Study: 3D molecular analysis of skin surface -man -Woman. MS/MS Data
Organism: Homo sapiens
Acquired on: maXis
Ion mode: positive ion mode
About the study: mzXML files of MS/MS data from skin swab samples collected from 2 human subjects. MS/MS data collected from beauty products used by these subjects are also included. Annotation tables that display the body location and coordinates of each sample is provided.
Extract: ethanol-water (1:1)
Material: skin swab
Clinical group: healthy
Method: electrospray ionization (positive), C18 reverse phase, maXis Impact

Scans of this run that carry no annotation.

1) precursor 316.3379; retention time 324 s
strong (>30%): 314.7840 314.3205 314.2052 304.3083 302.0387 299.0200 298.3150 296.3041 287.0597 285.9044 277.8722 275.0332 269.2683 268.2602 265.2731 252.2641 225.9690 217.1393 147.1793 134.9991 131.1060 123.0930 107.0557

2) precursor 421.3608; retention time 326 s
strong (>30%): 419.2389 319.2771 319.1059 318.2804 137.1019
medium (5-30%): 416.2774 398.1468 390.1424 383.2119 372.9539 363.1455 362.9867 359.9220 344.1362 321.8562 318.8500 318.7043 306.9730 278.1672 262.9506 237.1637 218.9491 198.1374 190.0833 140.9169 135.1145 135.0035 133.9328

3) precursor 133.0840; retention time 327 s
strong (>30%): 108.0255 103.9548 92.0455
medium (5-30%): 128.9636 106.0695

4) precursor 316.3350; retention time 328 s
strong (>30%): 314.7870 314.3212 314.1801 266.1908 250.1441 233.9536 233.0322 227.0409 207.8076 186.1149 168.1757 148.0422 145.9383 132.1012 121.1028

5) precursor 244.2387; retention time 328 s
strong (>30%): 227.2032 226.2167 183.1767
medium (5-30%): 242.2814 242.2256 237.9089 229.1748 228.2080 226.1960 222.9840 220.0576 216.9483 212.9104 207.1711 177.8308 162.9470 159.1212 151.0036 146.0585 143.0867 120.9955 120.0866 91.9004 82.8826

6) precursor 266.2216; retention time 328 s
strong (>30%): 264.2137 236.1135 232.2156 201.2334 195.8887 188.8751 177.2077 99.8508

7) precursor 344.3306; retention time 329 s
strong (>30%): 326.2997 308.3341 308.2871 240.1087
medium (5-30%): 342.1527 326.2337 311.3853 311.2659 309.7615 309.2924 308.7256 306.2828 278.3007 278.2874 278.2829 277.2749 276.2684 275.2242 257.0239 255.9975 243.2364 240.2228 225.2333 219.2288 153.0229

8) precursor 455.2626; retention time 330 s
strong (>30%): 453.2575 452.2074 437.3837 436.2731 430.9605 418.2526 414.2857 393.0206 381.0407 373.1495 368.1801 366.9326 359.9933 297.1158 293.1773 271.0405 261.1237 234.0721 217.1944 214.9508 184.9437 169.0800 162.1426 149.9611
medium (5-30%): 364.2158

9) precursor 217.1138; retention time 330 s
strong (>30%): 215.0879 198.0055 187.0824 177.0858 175.0104 156.1776
medium (5-30%): 174.9893

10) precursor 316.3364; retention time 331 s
strong (>30%): 314.1236 313.9825 299.0643 297.2911 291.9249 287.7711 284.1166 283.7343 279.2336 275.1351 273.0167 269.3071 267.1429 267.0681 261.2237 258.9450 255.9945 254.9257 253.2476 245.2269 238.9322 228.1037 222.9811 220.0990 219.9101 209.1120 187.8619 187.1398 164.9448 133.0406 109.1037 104.0542

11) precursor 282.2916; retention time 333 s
strong (>30%): 280.2623 265.2405 264.2741 249.0345 247.2351 235.2309 224.0107 223.0942 221.2285 217.1508 188.9328 159.1389 156.1083 148.8157 146.9089
medium (5-30%): 267.1594 247.2601

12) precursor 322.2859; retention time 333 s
strong (>30%): 320.2193 320.1307 291.0961 277.0930 216.1403 209.1180 199.0995 196.0923 188.1253 162.9370 132.9856 100.9896

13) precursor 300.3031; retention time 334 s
strong (>30%): 282.2761
medium (5-30%): 298.3353 298.1978 284.2845 283.2783 282.0274 273.7341 265.2793 264.2678 264.0717 258.2552 257.2379 253.2668 252.2651 252.2132 247.2381 241.2265 217.2006 211.2124 211.0678 210.7846 210.2273 196.0950 192.8701 185.8896 185.0468 156.9822 151.9933 121.1007 118.9966 105.0717 97.1020 93.0717 84.0882

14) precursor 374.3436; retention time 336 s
strong (>30%): 255.2310
medium (5-30%): 372.3279 364.3265 340.9651 337.9877 333.1683 315.1263 312.9046 296.8248 286.1700 279.9026 272.9380 269.2746 265.9507 261.9159 256.2327 256.0106 254.8878 225.0961 217.9404 215.1846 211.9013 210.8019 193.2103 186.0335 185.9413 138.1829 127.0611 120.0954 98.8809 95.0888

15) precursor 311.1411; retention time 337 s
strong (>30%): 309.2015 296.2934 293.2190 272.8852 268.2565 251.0672 226.0255 211.1660 142.9390 116.0025
medium (5-30%): 309.1232 275.1912 241.0904 207.1139 195.1680 161.0247 157.0968

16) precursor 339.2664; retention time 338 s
strong (>30%): 337.2744 337.1013
medium (5-30%): 337.2488 337.2123 323.2572 313.2635 305.2946 305.1068 299.1672 291.1943 281.1823 211.1082 209.1494 136.0344 125.0969
weak (<5%): 288.2778

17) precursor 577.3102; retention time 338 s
strong (>30%): 311.1267 142.9344
medium (5-30%): 575.3488 575.3019 575.0428 559.3175 557.3425 557.3096 550.3408 540.2936 534.7569 517.1813 511.9537 510.3745 509.1029 501.4891 491.1678 400.2979 380.0085 352.1565 351.1899 327.1115 323.1892 316.3212 313.1250 312.1277 311.0449 280.9421 277.3181 247.0534 245.1366 231.1192 224.9109 197.0379 175.1633 153.0870

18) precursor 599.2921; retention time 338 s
strong (>30%): 311.1265
medium (5-30%): 597.3452 596.8165 581.3305 579.1350 578.2493 567.9351 563.3204 538.3339 527.2726 493.1236 486.3414 476.1389 475.0583 423.0038 420.4413 401.2061 397.2140 387.2388 383.2118 363.2065 348.7662 333.9858 312.1352 307.8312 306.0635 305.2007 298.8096 277.1126 271.1947 255.1386 252.9215 245.1303 218.1047 142.9373 125.9977

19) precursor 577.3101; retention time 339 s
strong (>30%): 313.1224 311.1252
medium (5-30%): 575.3577 575.3171 575.2574 557.3491 548.8478 531.3154 520.6765 518.0822 509.1163 493.9547 419.2832 415.2263 403.2377 402.2672 401.1942 381.2159 373.8882 314.3634 313.9824 313.3198 312.1301 312.0073 311.1591 311.0343 310.3643 291.1875 267.1787 261.1818 221.1187 206.1841 167.0292 142.9405 91.0573

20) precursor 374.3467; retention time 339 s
strong (>30%): 372.3092 372.2316 355.1842 352.1789 335.3510 319.1449 313.1261 309.1314 295.1640 289.1264 267.1591 258.9706 255.2265 242.8673 173.1044 157.0145 155.1102 131.9068 95.8627

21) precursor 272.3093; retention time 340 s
strong (>30%): 270.1735 257.1423 253.2163 240.1584 236.9893 228.9884 215.1409 211.1027 194.0051 179.1525 155.1054 149.0587 137.1346 136.0160 123.1151
medium (5-30%): 224.9858 145.0431

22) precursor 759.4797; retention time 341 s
strong (>30%): 757.4728 757.3740 756.4268 755.4484 755.3708 742.0190 741.4228 703.4113 703.3268 701.4070 698.0958 695.9784 683.2374 672.2179 671.3771 670.0577 667.1143 660.9297 620.3262 602.2739 587.0842 579.3369 519.1933 515.1699 479.2365 423.1312 417.1187 411.2259 401.8407 363.0174 351.9927 315.0099 311.1336 292.1123 237.0996 107.0907

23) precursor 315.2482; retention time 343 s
strong (>30%): 313.2119 301.0983 297.2946 296.2867 279.2337 270.3042 263.2444 191.0063 154.0241 149.0610 135.0058 93.0717 89.0424
medium (5-30%): 192.2019 148.0858

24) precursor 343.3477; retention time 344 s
strong (>30%): 282.2765 255.2341
medium (5-30%): 340.6713 326.3276 326.2967 326.0796 324.2029 323.2218 285.0300 283.2806 282.9809 282.3184 282.1045 275.9481 271.2229 256.2328 255.0118 251.2535 219.2174 216.1286 208.1005 192.1579 181.1263 149.0829 134.0526 111.1126

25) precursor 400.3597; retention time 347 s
strong (>30%): 398.2104 383.2704 383.1769 368.7804 345.1707 340.8915 332.9467 313.2038 276.9107 275.1649 219.8158 211.0967 186.0742 132.1104 119.0335
medium (5-30%): 279.1772

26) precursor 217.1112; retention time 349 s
strong (>30%): 215.0593 188.0096 176.9565 118.9078 100.9917

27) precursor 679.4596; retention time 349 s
strong (>30%): 677.3924 677.3517 676.8909 676.6268 668.0764 662.3892 658.3797 645.8831 639.1185 637.3137 615.3356 614.8618 614.3931 611.2893 610.2073 603.0951 587.2196 559.1163 551.1732 538.7137 536.2546 483.2489 479.2237 466.0499 436.2286 381.1972 378.9780 337.1106 331.1485 310.1581 307.1827 269.1019 243.9389 242.1612 227.2003 226.9394

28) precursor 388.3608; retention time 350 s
strong (>30%): 386.3148 386.2453 365.1667 345.8887 344.1034 339.1817 333.1939 321.8994 319.0565 312.9646 269.2473 240.0012 231.1376 219.9517 191.1028 175.1082
medium (5-30%): 302.2427

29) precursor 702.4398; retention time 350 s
strong (>30%): 702.4315 685.3876
medium (5-30%): 700.3798 700.3324 700.1586 699.3268 698.8743 665.3987 657.4401 653.8476 643.1847 633.3004 617.3856 614.7183 605.0904 560.5568 546.8271 533.3411 527.3283 525.3149 523.3781 520.9316 499.2062 495.2656 491.2876 489.2342 480.1998 438.9426 412.1103 399.2201 394.1862 393.1872 390.8270 358.1577 325.1963 227.2001

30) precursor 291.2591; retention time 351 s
strong (>30%): 289.1975 289.1423 289.0385 288.9201 287.0761 273.2146 271.1095 263.0312 249.0186 248.2372 243.1341 243.0193 212.1446 185.2146 181.1556 179.2322 160.1329 146.1139 142.1248 140.1054 84.9334
medium (5-30%): 162.1478 161.0979
